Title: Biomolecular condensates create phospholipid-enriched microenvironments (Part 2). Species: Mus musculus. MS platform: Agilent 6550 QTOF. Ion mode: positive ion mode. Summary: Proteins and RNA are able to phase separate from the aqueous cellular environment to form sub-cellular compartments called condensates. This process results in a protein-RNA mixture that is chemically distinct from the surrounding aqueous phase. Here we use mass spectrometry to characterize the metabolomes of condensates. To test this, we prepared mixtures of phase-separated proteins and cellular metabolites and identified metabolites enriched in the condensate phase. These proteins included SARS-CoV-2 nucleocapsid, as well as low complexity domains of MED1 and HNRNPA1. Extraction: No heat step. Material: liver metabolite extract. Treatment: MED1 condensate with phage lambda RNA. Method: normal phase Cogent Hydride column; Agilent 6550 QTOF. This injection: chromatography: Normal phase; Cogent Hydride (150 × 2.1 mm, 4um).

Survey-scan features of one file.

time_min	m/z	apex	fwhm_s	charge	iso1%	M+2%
0.89	348.2	1.3e4	27	-	-	-
0.89	365.3	1.1e4	41	-	-	-
0.89	375.3	1.1e4	23	-	-	-
0.89	561.0	1.1e4	4	-	-	-
0.89	350.3	1.0e4	38	-	-	-
0.91	660.3	3.3e4	9	1	34	-
0.91	381.3	3.1e4	43	-	-	-
0.91	329.2	2.5e4	42	-	-	-
0.91	137.1	2.3e4	11	-	-	-
0.91	426.4	1.9e4	29	-	-	-
0.91	689.2	1.4e4	6	-	-	-
0.91	632.2	1.3e4	7	-	-	-
0.91	142.1	1.3e4	40	-	-	-
0.91	331.2	1.3e4	23	-	-	-
0.91	380.3	1.2e4	27	-	-	-
0.91	201.2	1.1e4	22	-	-	-
0.91	368.3	1.0e4	32	-	-	-
0.91	226.2	9.9e3	23	-	-	-
0.92	287.2	3.5e4	42	-	-	-
0.92	315.2	2.7e4	42	-	-	-
0.92	430.4	2.3e4	43	-	-	-
0.92	213.1	2.2e4	42	-	-	-
0.92	439.4	2.1e4	44	-	-	-
0.92	256.2	2.0e4	27	-	-	-
0.92	241.1	2.0e4	42	-	-	-
0.92	155.1	1.9e4	10	-	-	-
0.92	242.2	1.8e4	30	-	-	-
0.92	372.2	1.8e4	42	-	-	-
0.92	427.4	1.8e4	31	-	-	-
0.92	256.2	1.7e4	23	-	-	-
0.92	336.3	1.6e4	9	-	-	-
0.92	349.2	1.4e4	9	-	-	-
0.92	326.3	1.4e4	41	-	-	-
0.92	437.4	1.3e4	44	-	-	-
0.92	323.2	1.2e4	39	-	-	-
0.92	454.4	1.2e4	30	-	-	-
0.92	107.1	1.0e4	39	-	-	-
0.92	240.2	1.0e4	38	-	-	-
0.92	193.2	9.8e3	25	-	-	-
0.92	233.0	8.5e3	4	-	-	-
0.92	483.4	8.0e3	9	-	-	-
0.94	369.3	3.6e4	43	-	-	-
0.94	367.3	3.1e4	43	1	28	-
0.94	301.2	3.1e4	42	-	-	-
0.94	383.3	3.0e4	43	1	34	-
0.94	411.4	2.6e4	43	-	-	-
0.94	395.3	2.2e4	27	1	43	-
0.94	413.4	2.1e4	18	-	-	-
0.94	425.4	2.0e4	44	-	-	-
0.94	300.2	1.8e4	27	-	-	-
0.94	362.3	1.7e4	41	-	-	-
0.94	302.2	1.6e4	43	-	-	-
0.94	376.3	1.6e4	4	-	-	-
0.94	334.2	1.5e4	27	-	-	-
0.94	409.4	1.4e4	44	-	-	-
0.94	495.5	1.4e4	42	-	-	-
0.94	481.5	1.4e4	5	-	-	-
0.94	221.1	1.2e4	13	-	-	-
0.94	468.4	1.2e4	43	-	-	-
0.94	135.1	1.1e4	15	-	-	-
0.94	359.3	1.1e4	26	-	-	-
0.94	510.5	1.0e4	34	-	-	-
0.94	249.2	9.9e3	34	-	-	-
0.94	321.3	9.6e3	41	-	-	-
0.96	230.2	3.1e4	30	-	-	-
0.96	468.4	2.7e4	9	1	37	-
0.96	384.3	2.7e4	43	-	-	-
0.96	295.2	2.5e4	28	-	-	-
0.96	265.2	2.3e4	23	-	-	-
0.96	179.1	2.2e4	42	-	-	-
0.96	409.4	2.1e4	43	-	-	-
0.96	298.2	2.0e4	26	-	-	-
0.96	411.3	2.0e4	43	-	-	-
0.96	139.1	1.9e4	29	-	-	-
0.96	279.2	1.9e4	20	-	-	-
0.96	467.4	1.8e4	11	-	-	-
0.96	335.2	1.7e4	31	-	-	-
0.96	237.2	1.6e4	43	-	-	-
0.96	209.1	1.3e4	44	-	-	-
0.96	331.3	1.3e4	19	-	-	-
0.96	695.4	1.3e4	9	-	-	-
0.96	331.2	1.2e4	25	-	-	-
0.96	365.3	1.2e4	27	-	-	-
0.96	127.1	1.1e4	41	-	-	-
0.96	509.5	1.1e4	32	-	-	-
0.96	277.2	1.1e4	28	-	-	-
0.96	149.1	1.1e4	26	-	-	-
0.96	149.1	1.0e4	42	-	-	-
0.96	247.2	9.9e3	36	-	-	-
0.96	386.4	9.2e3	9	-	-	-
0.96	382.4	8.9e3	29	-	-	-
0.96	161.1	8.7e3	19	-	-	-
0.97	416.2	3.1e4	42	1	37	-
0.97	434.2	2.7e4	7	-	-	-
0.97	139.1	1.6e4	29	-	-	-
0.97	540.4	1.5e4	44	-	-	-
0.97	151.1	1.5e4	23	-	-	-
0.97	275.2	1.3e4	44	-	-	-
0.97	469.4	1.2e4	30	-	-	-
0.97	179.1	1.1e4	43	-	-	-
0.97	373.3	1.1e4	31	-	-	-
0.97	451.4	9.4e3	29	-	-	-
0.97	254.2	9.2e3	19	-	-	-
0.97	352.2	8.9e3	12	-	-	-
0.99	566.4	3.6e4	6	1	51	-
0.99	358.3	3.5e4	6	-	-	-
0.99	223.2	3.5e4	31	-	-	-
0.99	512.4	2.8e4	7	-	-	-
0.99	397.3	2.6e4	43	-	-	-
0.99	377.2	2.3e4	6	-	-	-
0.99	153.1	2.3e4	43	-	-	-
0.99	518.3	2.3e4	5	-	-	-
0.99	281.2	2.2e4	26	-	-	-
0.99	526.4	2.2e4	50	-	-	-
0.99	582.3	2.1e4	5	-	-	-
0.99	556.4	2.0e4	16	-	-	-
0.99	496.4	1.9e4	23	-	-	-
0.99	570.5	1.8e4	50	-	-	-
0.99	309.3	1.7e4	41	-	-	-
0.99	903.4	1.7e4	8	1	60	-
0.99	431.3	1.6e4	7	-	-	-
0.99	584.5	1.2e4	6	-	-	-
0.99	418.3	1.2e4	22	-	-	-
0.99	568.4	1.1e4	4	-	-	-
0.99	157.1	9.0e3	6	-	-	-
1.01	165.1	1.9e4	42	-	-	-
1.01	361.2	1.7e4	17	-	-	-
1.01	600.5	1.7e4	17	-	-	-
1.01	614.5	1.6e4	43	-	-	-
1.01	441.4	1.4e4	17	-	-	-
1.01	470.4	1.1e4	25	-	-	-
1.01	401.3	1.0e4	28	-	-	-
1.02	402.3	3.3e4	43	-	-	-
1.02	498.3	3.1e4	11	-	-	-
1.02	480.3	2.8e4	6	1	38	-
1.02	297.2	2.3e4	6	-	-	-
1.02	470.1	1.8e4	6	-	-	-
1.02	155.1	1.8e4	8	-	-	-
1.02	372.3	1.2e4	8	-	-	-
1.04	251.2	2.7e4	23	-	-	-
1.04	256.2	2.2e4	8	-	-	-
1.06	433.2	1.7e4	40	-	-	-
1.06	223.1	1.3e4	36	-	-	-
1.06	610.1	1.2e4	6	-	-	-
1.06	114.1	1.0e4	13	-	-	-
1.07	215.1	2.9e4	42	-	-	-
1.07	515.3	2.0e4	5	-	-	-
1.07	901.2	1.9e4	10	-	-	-
1.07	288.2	1.4e4	42	-	-	-
1.07	930.2	1.2e4	4	-	-	-
1.07	163.1	1.1e4	42	-	-	-
1.07	375.3	1.1e4	17	-	-	-
1.07	303.2	9.8e3	38	-	-	-
1.07	186.1	9.3e3	11	-	-	-
1.09	167.1	3.3e4	33	-	-	-
1.09	379.2	2.2e4	11	-	-	-
1.09	428.4	2.0e4	18	-	-	-
1.09	482.4	1.9e4	34	-	-	-
1.09	274.2	1.4e4	41	-	-	-
1.09	418.3	1.2e4	14	-	-	-
1.09	143.1	1.0e4	12	-	-	-
1.09	460.3	1.0e4	26	-	-	-
1.09	319.2	8.8e3	12	-	-	-
1.11	244.2	3.1e4	43	-	-	-
1.11	398.4	2.6e4	43	-	-	-
1.11	531.3	2.5e4	6	-	-	-
1.11	137.1	2.4e4	21	-	-	-
1.11	314.3	1.9e4	42	-	-	-
1.11	119.1	1.8e4	42	-	-	-
1.11	323.3	1.6e4	36	-	-	-
1.11	100.1	1.4e4	42	-	-	-
1.11	295.2	1.4e4	38	-	-	-
1.11	135.1	1.0e4	9	-	-	-
1.11	382.3	1.0e4	42	-	-	-
1.11	110.1	1.0e4	7	-	-	-
1.11	212.1	9.5e3	12	-	-	-
1.11	191.1	9.2e3	12	-	-	-
1.11	379.3	8.3e3	17	-	-	-
1.12	1159.6	1.8e4	5	-	-	-
1.12	905.5	1.7e4	5	-	-	-
1.12	370.3	1.6e4	44	-	-	-
1.12	347.3	1.2e4	17	-	-	-
1.12	188.1	1.0e4	12	-	-	-
1.14	831.5	1.7e4	4	-	-	-
1.14	185.2	1.7e4	17	-	-	-
1.16	361.3	3.2e4	12	1	26	-
1.16	259.2	3.2e4	42	-	-	-
1.16	95.1	3.1e4	43	-	-	-
1.16	288.2	3.1e4	40	1	29	-
1.16	237.2	3.0e4	43	-	-	-
1.16	183.1	3.0e4	42	-	-	-
1.16	414.4	2.6e4	30	-	-	-
1.16	295.2	2.5e4	22	-	-	-
1.16	399.3	2.4e4	24	1	42	-
1.16	284.2	1.9e4	42	-	-	-
1.16	427.4	1.9e4	20	-	-	-
1.16	311.2	1.8e4	42	-	-	-
1.16	442.4	1.7e4	43	-	-	-
1.16	295.3	1.7e4	14	-	-	-
1.16	359.3	1.6e4	16	-	-	-
